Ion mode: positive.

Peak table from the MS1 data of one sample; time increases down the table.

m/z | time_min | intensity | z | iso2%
607.617 | 15.25 | 2.5e1 | - | -
617.585 | 15.25 | 1.9e1 | - | -
102.513 | 15.25 | 1.2e1 | - | -
620.628 | 15.26 | 4.8e1 | - | -
590.569 | 15.26 | 4.1e1 | - | -
146.982 | 15.26 | 3.4e1 | - | -
671.669 | 15.26 | 1.0e1 | - | -
102.127 | 15.26 | 9.3e0 | - | -
109.523 | 15.26 | 8.1e0 | - | -
622.629 | 15.26 | 4.7e1 | - | -
507.277 | 15.26 | 4.5e1 | - | -
156.991 | 15.26 | 2.4e1 | - | -
113.518 | 15.26 | 1.8e1 | - | -
601.569 | 15.26 | 1.1e1 | - | -
606.602 | 15.27 | 4.8e1 | - | -
100.962 | 15.27 | 3.2e1 | - | -
561.529 | 15.27 | 2.3e1 | - | -
523.511 | 15.27 | 2.1e1 | - | -
494.825 | 15.27 | 1.8e1 | - | -
456.457 | 15.27 | 1.5e1 | - | -
514.562 | 15.27 | 1.4e1 | - | -
548.527 | 15.28 | 4.6e1 | - | -
453.793 | 15.28 | 3.6e1 | - | -
676.695 | 15.28 | 2.8e1 | - | -
256.915 | 15.28 | 2.5e1 | - | -
649.653 | 15.28 | 2.1e1 | - | -
507.485 | 15.28 | 2.0e1 | - | -
142.994 | 15.29 | 4.6e1 | - | -
453.802 | 15.29 | 3.0e1 | - | -
468.469 | 15.29 | 2.0e1 | - | -
422.371 | 15.29 | 1.4e1 | - | -
637.650 | 15.30 | 2.5e1 | - | -
136.022 | 15.30 | 1.4e1 | - | -
508.493 | 15.31 | 4.3e1 | - | -
614.570 | 15.31 | 2.9e1 | - | -
605.582 | 15.31 | 2.8e1 | - | -
480.460 | 15.31 | 2.0e1 | - | -
270.106 | 15.31 | 1.2e1 | - | -
186.984 | 15.31 | 5.9e1 | - | -
596.615 | 15.31 | 5.0e1 | - | -
540.562 | 15.31 | 3.8e1 | - | -
593.589 | 15.31 | 3.3e1 | - | -
589.550 | 15.31 | 2.6e1 | - | -
544.485 | 15.31 | 2.0e1 | - | -
927.248 | 15.31 | 1.9e1 | - | -
223.992 | 15.32 | 4.6e1 | - | -
541.205 | 15.32 | 2.9e1 | - | -
241.889 | 15.32 | 2.1e1 | - | -
546.508 | 15.33 | 3.8e1 | - | -
565.562 | 15.33 | 3.1e1 | - | -
678.687 | 15.33 | 2.5e1 | - | -
117.966 | 15.33 | 2.5e1 | - | -
647.661 | 15.33 | 2.3e1 | - | -
558.500 | 15.33 | 2.3e1 | - | -
686.676 | 15.33 | 2.0e1 | - | -
861.516 | 15.33 | 1.8e1 | - | -
504.473 | 15.33 | 1.6e1 | - | -
422.371 | 15.33 | 1.4e1 | - | -
380.351 | 15.33 | 1.3e1 | - | -
481.337 | 15.34 | 2.1e1 | - | -
580.585 | 15.35 | 5.3e1 | - | -
582.600 | 15.35 | 4.4e1 | - | -
165.993 | 15.35 | 3.5e1 | - | -
484.493 | 15.35 | 2.4e1 | - | -
561.529 | 15.35 | 2.3e1 | - | -
452.420 | 15.35 | 2.1e1 | - | -
594.609 | 15.36 | 4.7e1 | - | -
518.480 | 15.36 | 2.2e1 | - | -
167.991 | 15.36 | 2.1e1 | - | -
597.620 | 15.36 | 1.8e1 | - | -
156.998 | 15.36 | 1.5e1 | - | -
111.279 | 15.36 | 9.1e0 | - | -
144.988 | 15.37 | 5.2e1 | - | -
534.517 | 15.37 | 3.8e1 | - | -
623.639 | 15.37 | 3.3e1 | - | -
577.556 | 15.37 | 3.1e1 | - | -
607.611 | 15.37 | 2.9e1 | - | -
652.672 | 15.37 | 2.8e1 | - | -
642.601 | 15.37 | 2.4e1 | - | -
521.502 | 15.37 | 2.3e1 | - | -
569.608 | 15.37 | 1.8e1 | - | -
540.551 | 15.37 | 4.3e1 | - | -
574.545 | 15.37 | 3.9e1 | - | -
549.534 | 15.37 | 3.3e1 | - | -
117.962 | 15.37 | 2.3e1 | - | -
505.457 | 15.37 | 1.5e1 | - | -
147.952 | 15.37 | 1.2e1 | - | -
145.958 | 15.38 | 4.4e1 | - | -
245.886 | 15.38 | 4.2e1 | - | -
624.640 | 15.38 | 3.3e1 | - | -
581.591 | 15.38 | 3.2e1 | - | -
609.626 | 15.38 | 3.2e1 | - | -
607.600 | 15.38 | 2.7e1 | - | -
628.604 | 15.38 | 2.6e1 | - | -
617.592 | 15.38 | 2.1e1 | - | -
702.702 | 15.38 | 1.9e1 | - | -
528.558 | 15.38 | 1.9e1 | - | -
557.488 | 15.38 | 1.6e1 | - | -
284.917 | 15.39 | 3.8e1 | - | -
660.658 | 15.39 | 3.2e1 | - | -
256.921 | 15.39 | 2.3e1 | - | -
480.453 | 15.39 | 2.0e1 | - | -
580.593 | 15.40 | 5.1e1 | - | -
646.635 | 15.40 | 4.4e1 | - | -
553.559 | 15.40 | 3.2e1 | - | -
633.622 | 15.40 | 2.3e1 | - | -
514.549 | 15.40 | 1.4e1 | - | -
357.266 | 15.40 | 1.2e1 | - | -
526.544 | 15.41 | 4.6e1 | - | -
604.594 | 15.41 | 4.6e1 | 1 | -
582.609 | 15.41 | 4.4e1 | - | -
138.984 | 15.41 | 3.7e1 | - | -
638.661 | 15.41 | 3.6e1 | - | -
658.633 | 15.41 | 3.5e1 | - | -
690.706 | 15.41 | 2.6e1 | - | -
698.656 | 15.41 | 2.2e1 | - | -
492.470 | 15.41 | 2.2e1 | - | -
547.507 | 15.42 | 2.7e1 | - | -
102.092 | 15.42 | 1.4e1 | - | -
125.974 | 15.42 | 1.3e1 | - | -
719.719 | 15.42 | 1.2e1 | - | -
498.508 | 15.42 | 3.0e1 | - | -
595.604 | 15.42 | 3.0e1 | - | -
586.542 | 15.42 | 2.8e1 | - | -
861.502 | 15.42 | 2.7e1 | - | -
598.524 | 15.42 | 2.0e1 | - | -
622.636 | 15.43 | 5.3e1 | - | -
512.533 | 15.43 | 4.0e1 | - | -
496.490 | 15.43 | 3.7e1 | - | -
114.018 | 15.43 | 3.0e1 | - | -
558.514 | 15.43 | 2.5e1 | - | -
572.532 | 15.43 | 2.4e1 | - | -
541.208 | 15.43 | 1.9e1 | - | -
570.610 | 15.43 | 1.9e1 | - | -
706.708 | 15.43 | 1.9e1 | - | -
682.642 | 15.43 | 1.7e1 | - | -
652.686 | 15.44 | 2.9e1 | - | -
504.461 | 15.44 | 1.9e1 | - | -
182.967 | 15.45 | 6.2e1 | - | -
564.556 | 15.45 | 6.2e1 | - | -
548.525 | 15.45 | 6.0e1 | - | -
568.584 | 15.45 | 4.8e1 | - | -
614.570 | 15.45 | 3.7e1 | - | -
570.502 | 15.45 | 1.7e1 | - | -
101.964 | 15.45 | 1.3e1 | - | -
648.654 | 15.46 | 4.6e1 | - | -
245.890 | 15.46 | 3.9e1 | - | -
546.507 | 15.46 | 3.6e1 | - | -
646.648 | 15.46 | 3.4e1 | - | -
675.666 | 15.46 | 2.6e1 | - | -
117.966 | 15.46 | 2.3e1 | - | -
673.645 | 15.46 | 1.7e1 | - | -
443.337 | 15.46 | 1.3e1 | - | -
146.983 | 15.47 | 3.2e1 | - | -
642.613 | 15.47 | 2.6e1 | - | -
625.637 | 15.47 | 2.1e1 | - | -
928.276 | 15.47 | 1.4e1 | - | -
149.027 | 15.47 | 1.1e1 | - | -
538.545 | 15.48 | 6.1e1 | - | -
465.272 | 15.48 | 3.5e1 | - | -
556.594 | 15.48 | 2.4e1 | - | -
357.269 | 15.48 | 1.8e1 | - | -
478.447 | 15.48 | 1.5e1 | - | -
606.611 | 15.48 | 6.2e1 | - | -
115.966 | 15.48 | 4.7e1 | - | -
603.580 | 15.48 | 2.9e1 | - | -
600.562 | 15.48 | 2.8e1 | - | -
589.566 | 15.48 | 2.7e1 | - | -
103.961 | 15.48 | 1.9e1 | - | -
526.537 | 15.49 | 6.1e1 | - | -
507.280 | 15.49 | 5.5e1 | - | -
223.994 | 15.49 | 4.1e1 | - | -
556.470 | 15.49 | 2.1e1 | - | -
734.743 | 15.49 | 1.6e1 | - | -
241.897 | 15.49 | 1.6e1 | - | -
136.027 | 15.49 | 1.3e1 | - | -
624.654 | 15.50 | 4.4e1 | - | -
565.570 | 15.50 | 3.8e1 | - | -
572.532 | 15.50 | 2.8e1 | - | -
651.663 | 15.50 | 2.6e1 | - | -
643.607 | 15.50 | 2.2e1 | - | -
156.997 | 15.50 | 1.8e1 | - | -
536.526 | 15.51 | 6.3e1 | - | -
582.608 | 15.51 | 4.6e1 | - | -
561.535 | 15.51 | 2.7e1 | - | -
528.454 | 15.51 | 1.5e1 | - | -
644.620 | 15.52 | 4.2e1 | - | -
506.478 | 15.52 | 3.1e1 | - | -
642.596 | 15.52 | 2.7e1 | - | -
441.336 | 15.52 | 2.0e1 | - | -
113.967 | 15.52 | 1.2e1 | - | -
576.555 | 15.53 | 6.3e1 | - | -
563.545 | 15.53 | 3.3e1 | - | -
619.614 | 15.53 | 2.9e1 | - | -
656.614 | 15.53 | 2.8e1 | - | -
647.643 | 15.53 | 2.5e1 | - | -
443.342 | 15.53 | 1.4e1 | - | -
604.597 | 15.53 | 5.1e1 | - | -
505.258 | 15.53 | 3.4e1 | - | -
861.499 | 15.53 | 2.7e1 | - | -
